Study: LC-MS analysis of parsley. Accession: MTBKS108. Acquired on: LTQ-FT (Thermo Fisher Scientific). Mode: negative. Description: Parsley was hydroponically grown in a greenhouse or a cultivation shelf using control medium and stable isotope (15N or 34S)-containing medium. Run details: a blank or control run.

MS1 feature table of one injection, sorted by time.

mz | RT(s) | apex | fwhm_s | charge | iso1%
567.3028 | 5522 | 7.6e2 | 15 | - | -
685.4171 | 5522 | 7.6e2 | 217 | - | -
613.3962 | 5522 | 7.2e2 | 91 | - | -
439.3070 | 5522 | 7.1e2 | 168 | - | -
408.2688 | 5525 | 1.4e3 | 24 | - | -
1078.7685 | 5528 | 7.1e2 | 39 | - | -
527.0763 | 5531 | 7.1e2 | 18 | - | -
581.6082 | 5534 | 3.0e3 | 21 | - | -
526.2176 | 5534 | 2.9e3 | 27 | - | -
650.0306 | 5534 | 2.4e3 | 18 | - | -
613.9206 | 5534 | 2.0e3 | 33 | - | -
736.7010 | 5534 | 1.9e3 | 33 | - | -
690.6569 | 5534 | 1.8e3 | 21 | - | -
380.9770 | 5534 | 1.7e3 | 63 | - | -
850.0355 | 5534 | 1.6e3 | 30 | - | -
359.2627 | 5534 | 1.6e3 | 85 | - | -
552.5299 | 5534 | 1.6e3 | 30 | - | -
409.2846 | 5534 | 1.3e3 | 42 | - | -
381.0586 | 5534 | 9.0e2 | 63 | - | -
502.2978 | 5534 | 8.9e2 | 21 | - | -
740.5239 | 5534 | 8.0e2 | 184 | - | -
356.4744 | 5534 | 7.2e2 | 48 | - | -
334.8717 | 5534 | 7.1e2 | 21 | - | -
920.8712 | 5537 | 9.5e2 | 39 | - | -
581.6491 | 5540 | 1.0e3 | 45 | - | -
812.4774 | 5543 | 8.0e2 | 84 | - | -
581.6184 | 5546 | 2.4e3 | 15 | - | -
480.4670 | 5546 | 1.7e3 | 48 | - | -
552.5337 | 5546 | 1.2e3 | 45 | - | -
442.0277 | 5546 | 1.2e3 | 45 | - | -
743.4665 | 5546 | 8.6e2 | 96 | - | -
736.7217 | 5549 | 1.4e3 | 39 | - | -
251.0718 | 5549 | 9.2e2 | 131 | - | -
650.0526 | 5558 | 1.9e3 | 30 | - | -
526.2378 | 5558 | 1.7e3 | 33 | - | -
480.4789 | 5558 | 1.4e3 | 36 | - | -
850.0636 | 5558 | 9.6e2 | 24 | - | -
281.0705 | 5558 | 8.0e2 | 69 | - | -
340.2037 | 5561 | 1.7e3 | 39 | - | -
474.2864 | 5561 | 8.5e2 | 158 | - | -
480.4574 | 5564 | 1.7e3 | 78 | - | -
408.2687 | 5564 | 1.3e3 | 39 | - | -
809.4579 | 5564 | 7.5e2 | 90 | - | -
650.0291 | 5567 | 1.9e3 | 21 | - | -
355.2858 | 5567 | 1.3e3 | 72 | - | -
583.2978 | 5567 | 7.0e2 | 69 | - | -
526.2224 | 5570 | 2.3e3 | 36 | - | -
1381.2899 | 5570 | 1.9e3 | 33 | - | -
1004.5889 | 5570 | 1.1e3 | 15 | - | -
367.2858 | 5570 | 7.8e2 | 98 | - | -
650.0406 | 5573 | 2.4e3 | 48 | - | -
793.5141 | 5573 | 8.6e2 | 168 | - | -
761.5971 | 5573 | 7.3e2 | 84 | - | -
526.2275 | 5576 | 2.8e3 | 36 | - | -
613.9375 | 5576 | 2.0e3 | 51 | - | -
299.2596 | 5576 | 8.4e2 | 98 | - | -
1118.8797 | 5576 | 8.3e2 | 86 | - | -
789.3023 | 5582 | 1.1e3 | 33 | - | -
409.2766 | 5582 | 1.0e3 | 60 | - | -
327.1638 | 5582 | 9.2e2 | 102 | - | -
381.0501 | 5582 | 8.4e2 | 45 | - | -
394.6588 | 5582 | 7.0e2 | 42 | - | -
581.5871 | 5585 | 2.9e3 | 15 | - | -
650.0058 | 5585 | 2.9e3 | 42 | - | -
526.1994 | 5585 | 2.7e3 | 12 | - | -
613.8985 | 5585 | 2.2e3 | 45 | - | -
736.6706 | 5585 | 2.0e3 | 33 | - | -
849.9995 | 5585 | 1.4e3 | 33 | - | -
409.2699 | 5585 | 8.5e2 | 54 | - | -
512.3963 | 5585 | 7.9e2 | 24 | - | -
808.9656 | 5585 | 7.5e2 | 54 | - | -
542.2042 | 5585 | 7.5e2 | 15 | - | -
581.5960 | 5588 | 3.0e3 | 29 | - | -
526.2068 | 5588 | 2.8e3 | 45 | - | -
1381.2416 | 5588 | 2.0e3 | 33 | - | -
480.4511 | 5588 | 2.0e3 | 51 | - | -
524.1933 | 5588 | 1.8e3 | 18 | - | -
552.5175 | 5588 | 1.7e3 | 36 | - | -
1105.0095 | 5588 | 1.6e3 | 18 | - | -
620.1810 | 5588 | 1.3e3 | 21 | - | -
570.1989 | 5588 | 1.2e3 | 21 | - | -
1227.7851 | 5588 | 1.1e3 | 18 | - | -
441.2861 | 5588 | 7.2e2 | 36 | - | -
448.2621 | 5588 | 7.1e2 | 57 | - | -
736.6826 | 5591 | 1.8e3 | 45 | - | -
743.5035 | 5591 | 8.8e2 | 29 | - | -
380.9770 | 5594 | 1.6e3 | 107 | - | -
340.2037 | 5594 | 1.1e3 | 72 | - | -
895.9467 | 5594 | 1.0e3 | 107 | - | -
795.9541 | 5594 | 9.4e2 | 123 | - | -
592.4693 | 5594 | 8.7e2 | 30 | - | -
450.7911 | 5594 | 7.4e2 | 48 | - | -
345.1558 | 5594 | 7.0e2 | 21 | - | -
920.8475 | 5597 | 9.5e2 | 24 | - | -
649.9872 | 5600 | 1.0e3 | 12 | - | -
526.1851 | 5600 | 9.6e2 | 30 | - | -
313.2389 | 5603 | 8.8e2 | 179 | - | -
845.9509 | 5603 | 8.0e2 | 179 | - | -
581.5885 | 5606 | 2.6e3 | 12 | - | -
442.0098 | 5606 | 1.3e3 | 33 | - | -
